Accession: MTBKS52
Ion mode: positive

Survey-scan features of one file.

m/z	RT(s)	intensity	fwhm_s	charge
568.584	991	2.7e1	8	-
139.993	991	2.5e1	4	-
562.537	991	2.3e1	5	-
662.666	991	2.2e1	10	-
560.510	991	1.8e1	4	-
663.657	992	1.2e1	3	-
112.091	992	8.3e0	4	-
553.539	992	2.1e1	5	-
531.426	992	1.6e1	4	-
124.091	992	1.2e1	8	-
223.992	992	9.3e0	7	-
693.695	992	9.1e0	3	-
112.520	992	8.1e0	9	-
622.620	993	2.8e1	11	-
593.583	993	2.1e1	9	-
628.566	993	1.6e1	5	-
539.522	993	1.5e1	4	-
571.505	993	1.2e1	4	-
310.311	993	7.1e0	4	-
578.585	993	3.5e1	4	-
590.567	993	2.6e1	8	-
605.594	993	2.2e1	3	-
105.961	993	1.4e1	4	-
510.521	993	1.2e1	5	-
146.983	994	4.2e1	21	-
522.485	994	1.6e1	4	-
480.448	994	8.1e0	8	-
646.621	994	2.3e1	9	-
630.592	994	2.1e1	11	-
567.552	994	2.0e1	4	-
561.545	994	2.0e1	3	-
716.720	994	1.0e1	4	-
245.885	994	9.1e0	5	-
606.596	995	3.4e1	6	-
581.576	995	2.0e1	5	-
678.690	995	1.7e1	3	-
406.333	995	2.8e1	6	-
581.589	995	2.1e1	7	-
763.463	995	7.5e0	6	-
650.656	996	2.8e1	10	-
